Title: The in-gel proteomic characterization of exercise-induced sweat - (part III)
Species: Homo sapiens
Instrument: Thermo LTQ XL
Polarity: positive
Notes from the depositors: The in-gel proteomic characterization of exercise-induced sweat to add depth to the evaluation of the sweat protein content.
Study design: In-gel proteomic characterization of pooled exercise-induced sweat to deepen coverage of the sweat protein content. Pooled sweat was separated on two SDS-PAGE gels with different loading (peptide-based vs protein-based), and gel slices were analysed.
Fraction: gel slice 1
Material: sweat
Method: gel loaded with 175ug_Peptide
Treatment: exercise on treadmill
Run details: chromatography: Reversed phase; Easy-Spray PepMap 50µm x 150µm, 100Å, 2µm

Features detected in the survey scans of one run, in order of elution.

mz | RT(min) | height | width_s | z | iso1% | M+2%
1020.740 | 14.51 | 5.7e3 | 18 | - | - | -
430.854 | 14.54 | 1.4e4 | 49 | - | - | -
702.866 | 14.54 | 5.4e3 | 15 | - | - | -
671.764 | 14.54 | 3.6e3 | 11 | - | - | -
535.850 | 14.57 | 6.5e3 | 20 | - | - | -
1163.670 | 14.57 | 6.4e3 | 15 | - | - | -
783.764 | 14.57 | 3.2e3 | 16 | - | - | -
392.909 | 14.60 | 5.3e3 | 6 | - | - | -
891.717 | 14.60 | 3.9e3 | 12 | - | - | -
639.834 | 14.63 | 5.2e3 | 11 | - | - | -
763.799 | 14.65 | 5.1e3 | 26 | - | - | -
524.902 | 14.65 | 3.9e3 | 22 | - | - | -
860.791 | 14.67 | 4.5e3 | 14 | - | - | -
581.892 | 14.67 | 3.5e3 | 13 | - | - | -
582.802 | 14.69 | 5.8e3 | 32 | - | - | -
881.765 | 14.69 | 5.5e3 | 7 | - | - | -
852.811 | 14.69 | 3.8e3 | 14 | - | - | -
848.796 | 14.72 | 7.0e3 | 17 | - | - | -
742.748 | 14.72 | 6.8e3 | 34 | - | - | -
403.852 | 14.74 | 8.3e3 | 13 | - | - | -
907.692 | 14.74 | 5.3e3 | 23 | - | - | -
978.754 | 14.76 | 7.4e3 | 19 | - | - | -
1033.711 | 14.76 | 3.9e3 | 15 | - | - | -
448.878 | 14.76 | 3.3e3 | 13 | - | - | -
832.763 | 14.78 | 8.3e3 | 55 | - | - | -
566.890 | 14.78 | 5.4e3 | 15 | - | - | -
682.937 | 14.78 | 3.7e3 | 15 | - | - | -
421.004 | 14.80 | 6.4e3 | 23 | - | - | -
1521.737 | 14.80 | 5.0e3 | 8 | - | - | -
361.026 | 14.82 | 4.6e3 | 12 | - | - | -
968.800 | 14.84 | 5.7e3 | 24 | - | - | -
586.876 | 14.84 | 4.4e3 | 12 | - | - | -
706.842 | 14.85 | 5.3e3 | 15 | - | - | -
900.737 | 14.85 | 5.2e3 | 24 | - | - | -
874.746 | 14.85 | 5.1e3 | 20 | - | - | -
356.071 | 14.87 | 6.7e3 | 17 | - | - | -
696.787 | 14.87 | 4.9e3 | 15 | - | - | -
878.722 | 14.87 | 3.7e3 | 14 | - | - | -
588.839 | 14.90 | 6.1e3 | 21 | - | - | -
978.752 | 14.90 | 5.5e3 | 22 | - | - | -
